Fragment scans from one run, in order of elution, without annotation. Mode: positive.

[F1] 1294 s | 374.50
371.314:14 371.253:19 370.332:12 369.280:19 368.389:12 368.312:16 366.308:12 365.184:24 363.308:17 361.307:14 359.292:21 357.280:15 355.277:25 355.072:25 353.266:14 345.280:18 341.280:13 339.348:16 338.339:49 333.295:18 331.270:12 319.232:15 312.190:12 311.185:59 267.001:17 261.162:12 255.121:34 199.060:22 195.122:27 182.053:14 181.049:100 153.053:13 149.023:67 133.090:24 109.064:21 89.058:16

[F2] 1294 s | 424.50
422.342:18 421.342:60 419.323:23 417.332:32 416.327:17 415.325:59 413.344:38 411.323:26 407.328:22 407.244:17 406.345:22 405.335:66 404.330:18 403.325:55 401.342:21 397.318:18 391.342:14 389.333:26 387.326:30 386.312:13 385.306:33 385.261:22 377.337:18 373.310:13 361.309:18 312.191:20 311.187:82 255.125:36 239.151:18 199.061:18 185.082:12 182.054:16 181.050:100 153.055:18 133.096:18 109.066:15

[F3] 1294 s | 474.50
468.377:39 467.375:97 466.370:29 465.366:64 464.354:27 463.345:67 462.352:28 461.322:47 459.305:53 457.366:48 455.354:43 451.367:31 450.368:43 449.363:100 447.348:43 445.333:43 441.368:33 437.344:37 433.366:52 432.356:39 431.353:88 429.338:39 419.353:39 417.353:39 415.355:48 414.345:30 413.344:73 405.374:53 403.360:37 401.343:39 389.343:38 337.239:31 319.243:37 291.232:40 279.233:43 223.170:38

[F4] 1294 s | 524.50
522.424:19 521.421:35 520.409:28 519.405:65 518.392:16 517.389:43 515.372:45 514.355:15 513.357:41 509.379:24 508.347:22 507.344:53 506.336:38 505.331:90 504.412:21 504.319:15 503.409:40 503.319:34 502.399:41 501.396:100 499.381:29 493.392:21 491.375:17 485.398:19 483.385:26 475.385:29 473.366:17 465.375:19 457.371:16 405.302:30 369.279:15 281.051:17 279.233:18 277.218:18 223.169:18

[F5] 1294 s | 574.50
571.335:17 570.447:13 569.420:11 569.302:9 567.282:11 565.435:9 564.421:18 563.417:24 562.483:10 562.414:17 561.481:18 561.409:36 560.474:9 560.391:38 559.462:17 559.387:87 558.367:42 557.360:100 556.350:17 555.344:46 554.397:12 553.395:29 552.393:29 551.630:30 551.367:39 550.628:59 537.411:14 529.426:9 519.403:19 517.387:12 501.392:9 279.231:31

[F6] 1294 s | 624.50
622.408:25 621.431:59 620.481:50 619.474:100 618.458:60 617.459:79 617.330:22 616.450:36 615.445:69 615.343:25 614.426:21 614.335:18 613.438:40 613.329:55 612.186:20 611.440:19 611.318:19 611.185:33 610.463:17 610.187:40 609.458:43 608.449:23 607.452:36 606.426:30 605.433:57 604.415:19 603.505:40 603.408:27 602.390:18 601.479:26 601.392:48 591.456:27 355.071:30 184.073:25

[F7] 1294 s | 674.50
672.436:16 671.412:21 669.426:18 667.421:17 665.436:25 664.429:34 663.434:51 662.425:15 661.527:16 661.404:28 660.428:16 659.411:32 658.432:26 657.439:63 655.419:16 653.452:13 652.465:18 651.452:43 650.449:24 602.382:19 601.375:49 583.367:15 546.315:38 545.312:100 528.303:23 527.303:61 490.253:19 489.248:51 471.239:32 433.189:39 415.175:34 324.192:14 323.187:53 309.281:13 267.125:34 184.073:26

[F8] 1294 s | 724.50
721.508:6 720.577:6 719.559:12 719.480:6 718.595:9 718.428:6 717.591:10 717.457:7 716.490:15 715.482:15 714.481:10 713.472:6 711.442:8 710.407:6 709.452:7 708.447:13 707.470:6 707.397:6 707.322:7 706.528:7 705.582:9 705.486:13 704.560:29 704.372:7 703.575:60 702.545:7 701.559:7 701.421:9 673.347:6 309.277:17 185.077:9 184.073:100

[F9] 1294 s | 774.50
772.581:100 771.501:7 770.521:15 769.533:20 768.537:31 767.546:33 766.490:4 765.517:4 764.525:5 761.564:5 761.008:6 760.575:9 759.550:11 759.235:6 758.562:17 758.230:6 757.552:30 756.555:51 755.543:14 754.553:10 753.516:9 752.573:6 752.443:6 751.568:10 735.440:4 708.468:10 623.508:5 309.279:5 184.073:47 157.121:7

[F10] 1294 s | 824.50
822.529:13 821.512:23 820.519:46 819.510:38 818.510:41 817.557:11 816.669:8 816.538:11 815.547:19 814.556:18 813.611:7 813.517:12 813.361:10 812.539:11 811.516:16 810.571:10 810.485:8 809.563:8 809.488:10 808.580:28 807.564:63 806.564:100 805.571:17 805.510:7 804.539:28 803.528:20 802.552:14 801.578:11 786.454:6 785.452:8 759.428:10 575.497:7 309.277:8 184.072:39

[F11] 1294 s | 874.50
874.497:33 872.520:17 871.708:25 871.583:40 870.577:36 869.518:19 868.566:51 867.595:22 866.589:47 866.170:19 865.530:18 864.570:29 863.548:29 862.526:26 861.567:29 860.540:37 859.552:40 858.575:29 857.524:34 856.597:20 856.495:32 855.552:48 855.394:16 854.533:48 852.549:48 850.686:17 849.554:18 627.530:41 604.534:31 603.536:100 601.521:40 600.507:21 599.509:44 577.520:20 576.511:21 575.508:49

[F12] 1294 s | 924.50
922.641:25 922.022:45 921.482:49 919.609:34 918.530:32 916.572:30 915.538:32 914.567:26 913.594:47 913.462:46 912.595:23 912.443:34 911.617:89 911.560:27 911.472:42 910.605:100 909.581:82 907.584:37 907.512:32 907.044:24 904.753:34 904.521:26 903.527:36 902.635:27 902.538:35 901.524:82 887.559:29 628.543:42 627.531:88 625.529:28 491.332:27 489.352:33 463.347:24

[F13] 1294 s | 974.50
969.627:19 966.496:23 965.490:16 964.491:30 963.600:14 963.472:35 962.649:19 961.435:20 960.610:21 959.645:18 957.656:21 957.570:16 956.634:39 955.636:60 954.625:100 557.365:23 549.354:14 545.297:21 541.259:16 531.344:23 529.327:23 527.307:27 525.296:17 519.407:14 505.322:34 503.320:13 501.291:15 491.368:16 489.351:26 467.363:18 307.262:16

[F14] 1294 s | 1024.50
1022.755:81 1021.619:55 1021.535:29 1020.612:61 1019.590:100 1018.670:26 1016.666:31 1015.606:32 1013.662:26 1012.687:37 1011.608:25 1011.045:23 1010.689:41 1010.547:32 1009.659:26 1008.675:23 1005.485:29 1003.663:21 1002.697:54 1001.622:40 1001.492:28 597.342:29 595.310:21 577.348:22 567.274:34 557.363:33 551.305:25 543.275:25 541.374:22 541.265:27 527.309:25 515.247:26

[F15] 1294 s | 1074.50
1072.582:19 1071.743:27 1071.594:19 1070.771:18 1070.648:20 1069.730:35 1069.654:42 1068.645:71 1067.650:100 1065.811:23 1065.636:37 1064.773:20 1064.616:45 1063.607:91 1062.682:26 1061.675:24 1059.689:27 1059.613:20 1057.705:27 1056.606:19 1054.638:26 1053.672:25 1053.518:19 1052.649:18 1051.615:18 635.320:18 620.297:17 613.329:24 601.372:17 597.351:17 577.373:18 571.347:25 559.387:24 547.319:24 545.298:22 543.297:20

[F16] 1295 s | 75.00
73.065:7 72.081:2 72.042:2 70.065:4 69.044:13 65.038:2 61.030:11 60.078:3 60.046:11 59.049:100 58.058:3 57.072:3 56.048:4 55.055:3 53.039:7 53.002:15 52.032:4 51.023:4

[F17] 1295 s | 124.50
122.096:25 122.063:9 121.088:10 121.029:38 119.088:10 118.088:88 117.070:11 115.053:19 114.093:12 109.011:23 108.076:33 107.078:23 106.067:20 103.055:13 100.077:10 93.058:18 93.033:13 92.054:8 91.056:19 89.058:9 80.051:15 79.055:18 78.036:7 77.040:19 74.062:10 73.065:24 72.081:23 69.071:9 67.050:14 65.039:55 60.049:8 59.074:12 59.050:100 58.066:25 55.054:12 53.039:8

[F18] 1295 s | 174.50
172.097:7 170.097:11 165.093:6 163.124:8 163.038:12 162.112:9 161.095:6 159.157:15 158.154:100 158.102:10 157.084:5 156.085:7 155.099:7 149.114:6 149.023:26 146.098:6 143.083:5 135.106:15 135.044:10 133.099:5 133.067:10 132.082:5 128.062:7 121.096:7 107.079:7 105.070:11 102.091:15 93.068:8 91.055:9 81.069:6 79.053:8 77.039:9 73.063:9 69.069:6 57.069:11 55.053:6

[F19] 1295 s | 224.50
222.156:9 220.183:28 219.173:16 217.105:10 215.163:11 207.164:17 206.160:15 205.158:100 203.141:14 189.161:9 163.147:20 161.131:13 161.095:16 159.065:16 149.096:16 149.022:61 147.116:10 145.101:17 135.117:16 133.099:10 131.080:13 129.070:13 121.100:17 119.084:22 109.099:12 107.085:15 105.068:12 95.084:15 93.070:25 91.054:14 81.068:19 79.053:15 77.038:9 67.053:14 57.069:10 55.053:11

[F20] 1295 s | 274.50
270.280:5 263.235:4 261.221:2 259.203:2 256.299:7 251.201:5 205.085:7 201.046:3 161.131:3 150.026:16 149.023:100 137.132:3 135.115:4 133.100:3 123.115:3 121.101:3 121.028:5 119.085:3 109.100:4 107.087:2 95.084:7 83.086:2 81.068:6 79.053:3 69.069:2 67.053:5 57.069:4

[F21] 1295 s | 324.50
321.230:14 319.276:17 317.125:14 314.278:31 313.369:16 313.274:100 313.228:22 312.364:82 311.264:15 309.274:16 309.235:14 305.247:24 304.300:29 291.232:18 289.274:10 282.248:16 282.216:11 281.244:17 279.233:28 275.236:11 269.213:16 263.241:12 255.228:11 249.187:18 239.237:25 181.048:15 151.097:32 147.118:14 147.080:12 121.102:14 109.101:13 107.080:15 95.085:17 81.070:18 69.069:16 57.069:17

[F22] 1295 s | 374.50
372.307:18 371.273:34 371.109:14 368.390:18 368.313:17 365.286:30 365.183:45 363.315:28 361.298:21 359.295:27 356.073:14 355.276:20 355.070:37 354.328:14 353.266:21 352.319:18 349.280:17 343.274:17 339.342:13 338.342:42 336.299:14 335.293:24 333.294:23 311.187:41 305.249:13 267.002:16 255.122:29 199.062:23 195.124:30 181.050:100 153.055:17 151.096:16 149.024:79 133.089:30 129.055:16 109.064:14

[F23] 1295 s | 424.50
422.346:31 421.343:87 419.345:25 417.318:28 416.310:27 415.340:86 413.343:47 411.330:25 407.326:18 406.336:24 405.342:79 404.327:27 403.333:75 402.349:17 401.342:49 391.323:15 389.333:24 387.325:40 385.313:45 385.262:17 377.339:23 375.333:16 369.293:19 361.312:19 359.296:16 312.190:16 311.188:90 279.237:18 255.124:40 239.150:24 199.061:19 185.082:16 181.050:100 153.055:20 133.095:24 109.065:21

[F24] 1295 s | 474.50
468.381:42 467.375:100 466.366:31 465.367:74 464.352:33 463.347:62 462.358:34 461.326:50 459.303:57 457.369:41 455.360:40 451.367:31 450.369:43 449.365:91 447.351:50 445.336:40 441.370:35 437.348:44 433.367:55 432.358:39 431.354:93 429.344:40 427.324:34 419.353:39 417.356:40 415.356:48 413.344:70 405.374:56 403.361:39 401.343:46 389.341:35 319.254:35 291.235:34 279.235:45 277.219:32 223.170:44

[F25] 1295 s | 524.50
522.424:17 521.421:40 520.409:28 519.404:66 518.391:19 517.390:42 516.377:15 515.374:40 514.364:14 513.358:37 509.383:22 508.352:18 507.346:49 506.337:33 505.331:86 504.410:25 503.410:47 503.320:22 502.400:40 501.396:100 500.382:13 499.381:31 493.393:20 491.377:18 485.399:21 483.386:29 475.389:27 473.367:18 465.378:18 457.368:13 407.316:14 405.303:29 281.054:19 279.235:18 277.218:18 223.171:17

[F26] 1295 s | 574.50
571.437:10 571.338:16 570.445:12 569.416:11 569.295:15 567.282:14 564.413:14 563.418:26 562.484:11 562.411:18 561.479:16 561.407:49 560.467:12 560.393:37 559.467:14 559.384:99 558.364:49 557.359:100 556.347:19 555.346:40 554.401:12 553.396:28 552.393:33 551.632:29 551.368:45 550.627:67 537.411:15 521.414:11 519.403:21 501.388:10 279.231:31

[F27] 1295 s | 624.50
622.426:22 621.419:65 620.484:42 620.399:19 619.480:100 618.464:39 617.458:75 616.446:35 615.445:61 615.335:21 614.458:34 614.330:18 613.439:36 613.328:45 612.185:22 611.330:31 611.187:31 610.470:20 610.187:44 609.470:44 608.444:27 607.430:55 606.431:30 605.430:65 604.413:19 603.504:33 603.408:57 601.478:30 601.393:35 591.462:19 589.450:18 355.072:34 184.074:27

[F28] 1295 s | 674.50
671.432:22 669.425:13 666.430:20 665.437:38 664.446:36 663.441:51 662.408:20 661.531:20 661.413:31 659.406:31 658.451:38 657.429:55 656.404:12 655.417:21 653.418:23 652.464:20 651.451:36 651.280:11 650.448:29 639.416:12 602.377:17 601.374:44 583.366:12 546.314:37 545.314:100 528.303:21 527.300:51 490.253:16 489.247:39 471.239:31 433.184:32 415.177:25 323.187:41 309.278:13 267.123:29 184.074:22

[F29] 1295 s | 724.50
722.504:7 721.492:8 720.484:7 719.571:12 718.590:7 717.583:8 717.487:11 716.487:14 715.458:11 715.370:8 713.499:6 712.507:7 711.440:10 709.473:9 709.223:8 708.486:9 707.478:9 707.343:12 706.517:10 705.541:17 704.573:22 704.508:12 703.572:61 703.420:8 702.527:10 702.407:7 701.534:11 701.419:15 700.488:11 682.461:8 309.275:11 185.075:6 184.073:100

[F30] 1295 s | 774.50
772.576:100 771.532:14 770.529:17 769.539:23 769.341:6 768.538:36 767.537:49 766.687:5 766.527:6 765.519:6 764.529:13 762.556:6 761.564:9 760.560:20 759.560:5 759.517:6 758.554:19 758.211:6 757.546:26 756.549:52 755.534:20 754.529:8 753.495:7 752.504:6 751.550:15 735.432:6 708.481:6 309.274:5 184.072:57 157.119:9

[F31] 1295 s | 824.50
822.536:11 821.528:24 820.629:7 820.525:33 819.516:39 818.509:54 817.597:12 816.546:16 815.556:21 814.567:19 813.614:8 812.532:16 811.501:15 810.495:10 809.546:18 808.579:28 807.577:62 806.571:100 806.310:6 805.561:28 804.541:46 803.550:18 802.578:12 802.509:10 801.518:11 800.574:6 785.446:7 759.428:7 575.511:8 184.073:42

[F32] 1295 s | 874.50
874.506:57 872.561:80 871.514:35 870.560:52 869.565:63 868.590:54 868.493:39 867.586:55 866.601:62 866.545:39 864.548:40 863.612:78 862.628:35 861.507:43 860.543:48 859.537:64 858.525:52 857.585:38 857.513:50 856.562:74 855.551:71 854.655:32 854.543:100 853.558:61 853.495:35 852.533:54 835.530:33 627.532:75 604.541:53 603.535:91 601.527:44 600.490:38 599.505:76 579.536:37 577.520:49 575.504:91

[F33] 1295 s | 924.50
922.006:30 921.514:22 919.684:24 919.555:17 918.617:22 916.543:20 915.618:28 915.418:20 914.634:25 913.601:47 913.468:25 912.593:21 912.453:21 911.608:71 911.466:46 911.049:18 910.601:100 909.557:56 907.544:27 906.555:20 906.250:20 904.595:20 904.522:19 903.505:31 902.524:39 901.518:57 629.543:20 628.541:37 627.539:78 625.516:21 513.344:38 505.334:19 499.290:19 489.358:20 307.269:18

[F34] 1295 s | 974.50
972.637:16 971.629:25 970.571:17 968.731:19 967.620:18 966.622:22 964.483:27 963.490:27 962.573:23 960.604:19 959.597:21 959.524:16 958.661:19 958.568:19 957.565:17 957.484:15 956.663:18 955.636:51 954.628:100 954.523:15 953.442:19 951.491:17 567.267:15 553.326:14 551.304:20 549.302:16 545.299:16 543.281:24 541.252:18 529.327:25 527.298:28 505.323:22 489.358:14

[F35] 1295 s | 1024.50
1022.747:65 1021.617:35 1020.725:29 1020.593:100 1019.636:37 1019.568:98 1017.627:30 1009.671:26 1009.564:63 1008.544:34 1007.677:34 1007.565:34 1006.648:46 1005.667:25 1005.590:29 1004.635:50 1004.254:29 1003.687:43 1002.660:78 1001.638:30 1000.623:29 597.335:32 581.234:28 577.337:26 575.385:33 567.287:45 565.270:24 557.358:39 543.274:32 529.330:28 527.305:46 511.298:29

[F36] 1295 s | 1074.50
1072.728:17 1071.682:24 1071.594:16 1070.772:19 1070.657:25 1069.652:35 1068.665:44 1068.550:16 1067.770:15 1067.661:100 1066.767:25 1065.607:36 1064.624:51 1063.638:99 1061.706:19 1061.634:14 1060.676:19 1055.600:13 1053.650:25 1052.586:13 1051.668:18 1050.752:14 657.445:14 617.304:16 615.338:18 611.308:20 597.351:15 591.270:14 577.394:19 575.377:14 567.286:18 557.378:16 545.289:13 541.397:19 530.323:13

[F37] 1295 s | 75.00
72.080:4 70.063:10 69.044:20 68.051:4 67.048:3 65.039:3 61.048:4 61.030:7 60.081:4 60.051:12 59.049:100 59.010:6 58.065:2 56.051:4 55.055:3 54.042:4 53.039:11 53.001:12 51.024:3

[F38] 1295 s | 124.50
122.095:30 121.027:40 120.081:12 119.089:14 118.087:83 115.094:9 114.090:23 109.079:12 109.010:28 108.080:24 107.083:10 107.069:9 103.054:12 100.076:16 96.080:11 95.048:9 93.055:15 92.049:24 91.053:43 81.070:20 80.047:15 79.053:26 78.039:13 77.038:30 73.065:42 72.080:19 70.067:19 67.054:8 66.044:12 65.038:56 61.062:13 59.073:17 59.049:100 58.064:72 58.028:9 55.053:11

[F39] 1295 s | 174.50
172.104:6 170.094:8 163.116:8 163.036:10 162.115:8 161.100:5 159.154:11 158.152:100 158.091:9 157.089:8 156.082:6 152.142:5 150.025:6 149.020:25 146.057:7 135.105:17 135.044:5 133.066:6 128.058:5 121.074:5 119.084:5 115.054:5 107.049:7 105.067:6 103.051:5 102.092:15 95.084:7 91.051:8 81.069:7 79.051:8 73.063:8 71.049:5 69.068:5 65.038:8 59.047:5 57.068:9

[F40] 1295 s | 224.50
220.183:24 219.175:20 217.102:14 214.089:10 209.153:11 207.164:18 206.161:12 205.158:100 183.093:12 177.056:17 175.148:11 163.145:23 161.130:18 159.065:19 158.024:10 155.068:12 149.095:11 149.021:85 145.100:24 135.114:13 135.080:10 133.099:14 131.082:15 129.067:16 121.101:16 119.085:20 107.083:14 105.069:24 95.083:17 93.068:27 91.052:22 81.068:18 79.053:18 69.068:10 67.054:18 55.053:10

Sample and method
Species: Homo sapiens
Acquired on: TripleTOF 5600+
Sample: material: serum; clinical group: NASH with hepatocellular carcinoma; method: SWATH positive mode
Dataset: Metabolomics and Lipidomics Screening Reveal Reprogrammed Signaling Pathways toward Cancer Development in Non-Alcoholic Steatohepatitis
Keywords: NASH, HCC, Cancer, Metabolomics
